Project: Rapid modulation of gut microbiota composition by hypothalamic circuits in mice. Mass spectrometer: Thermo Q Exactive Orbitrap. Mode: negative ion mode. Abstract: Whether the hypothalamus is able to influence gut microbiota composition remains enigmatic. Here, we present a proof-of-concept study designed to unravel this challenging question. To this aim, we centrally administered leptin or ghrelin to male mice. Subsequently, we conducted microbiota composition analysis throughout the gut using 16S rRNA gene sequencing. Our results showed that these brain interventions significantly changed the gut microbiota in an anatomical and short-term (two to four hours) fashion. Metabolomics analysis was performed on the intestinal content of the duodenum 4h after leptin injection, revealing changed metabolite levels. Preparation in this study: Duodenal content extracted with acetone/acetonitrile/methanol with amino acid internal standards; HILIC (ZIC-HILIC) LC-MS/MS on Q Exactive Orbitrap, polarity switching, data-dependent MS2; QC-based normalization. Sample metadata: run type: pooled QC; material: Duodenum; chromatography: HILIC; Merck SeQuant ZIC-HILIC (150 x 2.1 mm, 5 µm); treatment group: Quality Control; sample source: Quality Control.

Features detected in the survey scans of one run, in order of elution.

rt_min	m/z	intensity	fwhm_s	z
12.87	179.0571	2.1e5	52	-
12.87	232.9315	2.0e5	68	1
12.87	229.9374	9.7e4	55	-
12.87	143.0361	5.4e4	109	-
12.87	183.0052	4.7e4	61	-
12.87	220.9626	3.5e4	74	-
12.87	197.0229	2.7e4	29	-
12.92	175.0733	6.7e5	16	-
12.92	115.0049	6.2e5	38	-
12.92	194.9471	5.8e5	16	-
12.92	91.0275	4.0e5	23	-
12.92	165.0413	3.0e5	90	-
12.92	159.9663	2.8e5	19	-
12.92	134.8663	2.0e5	39	-
12.92	336.5953	1.8e5	13	-
12.92	187.9425	1.8e5	55	-
12.92	174.9477	1.6e5	22	-
12.92	78.9593	1.3e5	19	-
12.92	295.6087	1.1e5	16	-
12.92	232.9444	1.1e5	32	-
12.92	334.1254	9.8e4	13	-
12.92	260.0886	7.3e4	32	-
12.92	401.2912	6.3e4	122	-
12.92	180.9318	5.9e4	13	-
12.92	224.0416	5.0e4	32	-
12.92	197.0562	4.0e4	42	-
12.92	221.9034	3.7e4	29	-
12.92	69.0094	3.0e4	74	-
12.92	237.0619	2.7e4	29	-
12.97	164.9580	5.1e5	32	-
12.97	132.8691	4.1e5	39	-
12.97	301.1305	2.2e5	13	-
12.97	133.0112	2.1e5	42	-
12.97	136.8644	1.0e5	39	-
12.97	191.0205	7.6e4	29	-
12.97	160.0625	6.3e4	100	-
12.97	284.9156	5.4e4	19	-
12.97	82.9546	5.3e4	74	-
12.97	314.9052	5.0e4	16	-
13.03	131.0474	8.0e5	16	-
13.03	216.0993	7.8e5	10	-
13.03	175.0257	3.2e5	35	-
13.03	216.9288	2.1e5	26	-
13.03	133.0104	1.8e5	48	-
13.03	189.0525	1.0e5	16	-
13.03	254.0153	1.0e5	35	-
13.03	308.0986	6.3e4	32	-
13.03	125.0368	3.2e4	26	-
13.03	110.0260	3.1e4	39	-
13.03	141.9867	3.0e4	29	-
13.08	68.9958	4.0e5	22	-
13.08	276.1199	3.9e5	13	-
13.08	233.0781	3.8e5	16	-
13.08	248.9220	1.6e5	39	-
13.08	306.1306	1.2e5	22	-
13.08	147.0310	1.1e5	225	-
13.08	239.0775	1.0e5	141	-
13.08	333.1417	9.9e4	22	-
13.08	413.1791	9.5e4	16	-
13.08	437.2515	9.4e4	19	-
13.08	181.9481	9.2e4	29	-
13.08	259.0221	9.0e4	16	-
13.08	249.9422	5.7e4	35	-
13.08	246.9878	4.9e4	32	-
13.08	267.9525	4.4e4	58	-
13.08	132.9743	3.8e4	87	-
13.08	295.2277	3.7e4	96	-
13.08	153.0317	3.4e4	39	-
13.08	236.0053	3.2e4	22	-
13.13	317.1466	1.4e5	13	-
13.13	363.1520	1.3e5	13	-
13.13	229.0054	1.0e5	68	-
13.13	149.0482	9.3e4	29	-
13.13	78.9584	8.4e4	32	-
13.13	116.9298	8.2e4	61	-
13.13	130.9585	7.0e4	22	-
13.13	96.0099	6.9e4	87	-
13.13	103.0048	5.1e4	77	-
13.13	107.9950	5.0e4	22	-
13.13	187.0985	3.7e4	38	-
13.13	186.9345	3.3e4	45	-
13.13	145.0152	3.2e4	22	-
13.13	155.0473	3.0e4	19	-
13.13	84.9437	3.0e4	22	-
13.19	71.0139	2.1e5	48	-
13.19	133.0209	1.7e5	67	-
13.19	268.0782	1.6e5	22	-
13.19	321.0875	8.7e4	26	-
13.19	169.0516	8.5e4	87	-
13.19	144.9245	5.4e4	138	-
13.19	233.9304	5.3e4	80	-
13.19	102.9577	5.3e4	13	-
13.24	246.1095	7.6e5	13	-
13.24	146.9671	5.4e5	22	-
13.24	202.0840	3.2e5	16	-
13.24	399.2752	2.9e5	157	1
13.24	235.9539	1.3e5	22	-
13.24	157.9773	8.1e4	19	-
13.24	217.9921	7.7e4	26	-
13.24	157.0128	6.2e4	22	-
13.24	154.9294	5.8e4	22	-
13.24	124.0415	5.4e4	48	-
13.24	164.0294	4.7e4	106	-
13.24	322.0447	3.5e4	19	-
13.24	226.0652	3.0e4	35	-
13.24	138.8613	2.6e4	22	-
13.29	330.1419	3.1e5	10	-
13.29	129.9770	1.5e5	22	-
13.29	317.1102	1.4e5	19	-
13.29	182.9977	1.3e5	161	-
13.29	371.2665	9.8e4	29	-
13.29	138.0208	9.0e4	100	-
13.35	390.1630	1.0e5	13	-
13.35	244.9854	3.5e4	26	-
13.40	273.0200	4.1e5	26	-
13.40	370.0886	3.4e5	19	1
13.40	627.1930	1.0e5	16	-
13.40	255.0097	6.3e4	42	-
13.40	113.0499	6.2e4	222	-
13.40	174.0998	4.7e4	35	-
13.45	75.5269	2.3e5	13	-
13.45	354.0728	2.0e5	19	-
13.45	333.0594	1.7e5	22	-
13.45	294.0694	8.2e4	13	-
13.51	292.0720	4.2e5	16	-
13.51	91.0275	4.0e5	38	-
13.51	228.9991	1.4e5	16	-
13.51	78.9583	1.2e5	19	-
13.51	152.9969	3.8e4	35	-
13.51	157.0377	3.3e4	48	-
13.56	386.0333	9.2e5	16	1
13.56	317.0100	2.5e5	29	-
13.56	88.0412	2.4e5	51	-
13.56	319.0909	1.8e5	19	-
13.56	112.0247	3.8e4	22	-
13.56	227.1404	3.8e4	45	-
13.56	312.9290	3.7e4	39	-
13.61	91.0287	2.9e5	16	-
13.61	138.9860	6.0e4	13	-
13.61	194.0830	3.9e4	42	-
13.61	133.0568	3.8e4	23	-
13.61	159.0616	3.3e4	35	-
13.61	143.0724	2.7e4	19	-
13.66	68.9957	3.2e5	22	-
13.66	232.0941	2.8e5	13	-
13.66	262.1042	2.6e5	13	-
13.66	151.0623	1.4e5	157	-
13.66	290.0990	1.2e5	13	-
13.66	303.1305	1.0e5	13	-
13.66	229.0043	9.9e4	90	-
13.72	606.0739	7.6e5	16	1
13.72	273.1202	6.7e5	13	-
13.72	196.0552	1.2e5	48	-
13.72	628.0581	1.1e5	13	-
13.72	319.1260	1.0e5	19	-
13.72	360.1526	6.4e4	19	-
13.72	454.3033	5.9e4	16	-
13.72	159.9663	4.8e4	52	-
13.72	91.0219	4.8e4	22	-
13.77	218.0787	6.6e5	13	-
13.77	259.1045	6.5e5	13	-
13.77	90.9810	4.1e5	39	-
13.77	322.1007	1.9e5	10	-
13.77	540.0525	1.7e5	19	-
13.77	322.0448	1.5e5	16	-
13.77	187.9425	1.5e5	61	-
13.77	210.9841	1.0e5	84	-
13.77	233.9303	5.9e4	52	-
13.77	346.1372	5.8e4	13	-
13.77	135.9720	5.5e4	16	-
13.77	333.1417	4.5e4	29	-
13.77	236.0052	4.3e4	39	-
13.77	168.9821	3.6e4	48	-
13.83	435.2362	1.3e5	19	-
13.83	129.0400	1.1e5	48	-
13.83	182.9809	1.1e5	96	-
13.83	228.9826	9.1e4	45	-
13.83	229.9374	8.0e4	55	-
13.83	224.0415	5.4e4	42	-
13.83	63.9925	5.4e4	32	-
13.83	181.9482	4.6e4	45	-
13.83	232.9445	4.1e4	45	-
13.83	303.0831	3.5e4	55	-
13.83	666.1629	3.0e4	23	-
13.83	169.0628	2.6e4	23	-
13.88	91.0278	4.2e5	42	-
13.88	164.9580	1.8e5	52	-
13.88	136.8642	1.1e5	39	-
13.88	289.1154	1.1e5	16	-
13.88	224.0780	4.2e4	35	-
13.88	73.0296	3.9e4	26	-
13.88	191.0204	3.8e4	55	-
13.88	197.0564	2.8e4	16	-
13.93	132.8691	3.4e5	58	-
13.93	86.0000	2.8e5	58	-
13.93	292.1147	2.7e5	16	-
13.93	188.0685	2.3e5	13	-
13.93	140.0131	1.6e5	52	-
13.93	159.9730	9.0e4	45	-
13.93	203.9372	7.4e4	48	-
13.93	534.2156	6.7e4	16	-
13.93	226.9966	5.7e4	35	-
13.93	423.2750	5.6e4	45	-
13.93	158.9921	4.0e4	45	-
13.93	180.9006	3.9e4	42	-
13.93	110.0260	3.6e4	26	-
13.93	116.9085	3.2e4	26	-
13.93	183.0556	3.1e4	55	-
13.93	174.9477	2.8e4	26	-
13.99	68.9958	4.3e5	26	-
13.99	376.1473	2.8e5	13	-
13.99	175.0257	2.1e5	58	-
13.99	134.8663	2.1e5	58	-
13.99	301.1304	1.9e5	13	-
13.99	248.9219	1.8e5	52	-
13.99	433.1686	1.2e5	19	-
13.99	417.1741	7.9e4	19	-
13.99	258.9154	6.9e4	39	-
13.99	327.2332	5.6e4	154	-
13.99	420.1737	5.3e4	32	-
13.99	289.0675	4.5e4	87	-
13.99	514.2836	3.8e4	61	-
13.99	158.0469	3.4e4	39	-
14.04	182.9862	3.4e5	26	-
14.04	245.0890	3.0e5	10	-
14.04	172.9587	1.0e5	45	-
14.04	254.0153	1.0e5	48	-
14.04	217.9922	8.8e4	48	-
14.04	118.9053	3.7e4	42	-
14.04	453.2854	2.7e4	32	-
14.04	243.0097	2.7e4	45	-
14.10	140.9873	4.7e5	61	-
14.10	90.9819	2.8e5	39	-
14.10	71.0139	1.8e5	16	-
14.10	357.2505	1.8e5	16	-
14.10	349.1365	1.3e5	13	-
14.10	157.9773	1.1e5	42	-
14.10	160.8430	1.1e5	42	-
14.10	157.0128	8.2e4	32	-
14.10	102.9577	8.2e4	39	-
14.10	248.9604	7.3e4	29	-
14.10	248.0776	6.5e4	55	-
14.10	249.9422	5.0e4	52	-
14.10	208.9740	4.3e4	45	-
14.10	233.9359	3.7e4	48	-
14.10	121.9452	3.6e4	32	-
14.10	238.0206	3.5e4	16	-
14.10	162.0571	2.6e4	32	-
14.15	377.1314	1.8e5	13	-
14.15	91.0294	8.6e4	23	-
14.15	458.2981	7.4e4	16	-
14.15	137.1058	7.1e4	45	-
14.15	126.0210	5.3e4	157	-
14.15	107.9951	4.4e4	39	-
14.15	164.8372	3.9e4	39	-
14.15	237.9503	3.7e4	19	-
14.15	124.0164	3.5e4	26	-
14.15	188.9337	3.4e4	45	-
14.15	221.9032	3.1e4	45	-
14.20	218.0787	4.5e5	16	-
14.20	182.9766	3.9e4	29	-
14.20	114.0208	3.6e4	51	-
14.20	236.9536	3.5e4	23	-
14.20	124.0085	2.8e4	42	-
14.26	71.0139	1.7e5	13	-
14.26	66.0098	1.3e5	52	-
14.26	130.9585	8.3e4	42	-
14.26	565.0481	8.0e4	16	-
14.26	62.9853	3.1e4	42	-
14.26	185.0131	2.8e4	36	-
14.31	112.9386	3.9e5	13	-
14.31	187.8617	9.7e4	45	-
14.31	368.1942	7.5e4	19	-
14.31	189.8588	7.2e4	42	-
14.31	255.0293	6.1e4	13	-
14.31	103.0048	5.2e4	129	-
14.31	210.9321	4.2e4	39	-
14.31	153.0316	3.6e4	119	-
14.31	240.9109	3.3e4	45	-
14.31	182.9227	2.6e4	19	-
14.36	235.9538	2.6e5	42	-
14.36	129.9770	2.4e5	52	-
14.36	180.9739	1.5e5	52	-
14.36	189.9324	1.2e5	45	-
14.36	208.9351	1.1e5	36	-
14.36	162.8401	1.0e5	32	-
14.36	142.9828	9.8e4	48	-
14.36	116.9299	7.7e4	52	-
14.36	340.1414	7.5e4	13	-
14.36	119.9482	7.5e4	45	-
14.36	275.0994	5.2e4	22	-
14.36	82.9466	5.0e4	100	-
14.36	164.9485	4.9e4	13	-
14.36	197.9637	4.7e4	42	-
14.36	118.0061	4.7e4	106	-
14.36	295.2277	3.7e4	87	-
14.36	69.0094	2.9e4	61	-
14.36	158.9797	2.8e4	22	-
14.36	191.0104	2.6e4	42	-
14.42	68.9958	4.4e5	22	-
14.42	267.1460	4.3e5	13	-
14.42	338.1834	2.7e5	13	-
14.42	124.0416	6.1e4	74	-
14.42	99.0095	5.2e4	99	-
14.42	63.9926	5.1e4	19	-
14.42	346.1370	4.8e4	22	-
14.42	139.0049	4.0e4	67	-
14.42	186.9346	3.6e4	52	-
14.42	165.0314	2.7e4	32	-
14.47	183.0052	4.1e4	80	-
14.47	171.0785	3.4e4	51	-
14.52	452.3017	6.3e4	315	-
14.52	428.1201	4.8e4	22	-
14.58	594.1962	2.5e5	13	-
14.58	218.0359	2.5e5	22	-
14.58	122.9866	2.5e5	16	-
14.58	229.0617	9.8e4	16	-
14.58	220.0328	8.9e4	19	-
14.58	78.9593	8.4e4	16	-
14.58	280.0354	8.2e4	29	-
14.58	146.0293	8.0e4	32	-
14.58	214.0491	3.3e4	29	-
14.58	118.0241	2.8e4	45	-
14.63	245.0543	2.3e5	32	-
14.63	274.0693	1.7e5	19	-
14.63	479.1175	1.0e5	29	-
14.63	507.1172	6.2e4	26	-
14.63	255.0098	5.8e4	38	-
14.63	662.1838	5.2e4	16	-
14.63	670.8152	5.1e4	13	-
14.63	272.0902	4.7e4	19	-
14.63	137.0418	4.5e4	26	-
14.68	317.0101	1.9e5	22	-
14.68	312.9289	5.5e4	51	-
14.68	125.0368	4.6e4	84	-
14.68	401.1017	3.8e4	22	-
14.68	312.0251	2.5e4	29	-
14.74	91.0276	4.0e5	29	-
14.79	373.9948	3.3e4	26	-
14.79	72.0091	2.2e4	22	-
14.84	267.1458	4.0e5	16	-
14.84	296.0515	2.2e5	32	-
14.84	453.2855	4.6e4	26	-
14.90	158.0581	4.4e5	315	-
14.90	68.9958	3.9e5	32	-
14.90	253.1306	3.4e5	13	-
14.90	320.1728	1.2e5	19	-
14.90	133.0104	7.9e4	26	-
14.90	246.9876	6.4e4	61	-
14.90	129.0318	4.0e4	26	-
14.90	114.0208	3.8e4	36	-
14.90	162.0784	2.9e4	19	-
14.95	75.0090	4.9e5	200	-
14.95	354.1784	2.9e5	19	-
14.95	126.0321	2.5e5	367	-
14.95	372.2252	2.4e5	10	-
14.95	329.2195	1.3e5	13	-
14.95	119.0361	1.3e5	16	-
14.95	72.9932	9.2e4	142	-
14.95	133.0214	9.1e4	32	-
14.95	102.0205	8.6e4	103	-
14.95	134.0009	4.4e4	77	-
14.95	187.0984	3.7e4	71	-
14.95	227.1405	3.5e4	55	-
14.95	158.9920	2.8e4	26	-
15.01	151.0272	2.5e5	341	-
15.01	393.2147	1.2e5	13	-
15.01	455.2260	8.8e4	13	-
15.01	140.0365	5.4e4	183	-
15.01	163.0412	5.2e4	187	-
15.01	145.0154	3.5e4	26	-
15.06	91.0270	3.5e5	26	-
15.06	280.0259	3.1e5	16	-
15.06	98.9568	2.9e5	16	-
15.06	174.9384	2.4e5	10	-
15.06	377.9932	1.1e5	13	-
15.06	88.9886	8.2e4	58	-
15.06	196.8855	8.0e4	13	-
15.06	191.0204	6.4e4	32	-
15.06	267.9525	5.5e4	19	-
15.06	159.9662	5.0e4	29	-
15.06	186.9344	3.6e4	19	-
15.06	188.9825	3.5e4	26	-
15.11	132.8691	4.3e5	81	-
15.11	216.9098	4.1e5	16	-
15.11	164.9485	3.5e5	23	-
15.11	134.8663	2.7e5	77	-
15.11	187.9425	1.6e5	45	-
15.11	181.9386	1.4e5	26	-
15.11	229.9374	8.8e4	68	-
15.11	186.9302	5.8e4	23	-
15.11	124.9852	5.5e4	26	-
15.11	180.9224	4.2e4	26	-
15.11	168.9821	3.2e4	16	-
15.11	223.0465	2.5e4	32	-
15.17	292.1664	2.3e5	13	-
15.17	69.0094	4.4e4	29	-
15.17	255.0291	3.9e4	48	-
15.17	514.2832	3.6e4	65	-
15.22	175.0257	2.0e5	68	-
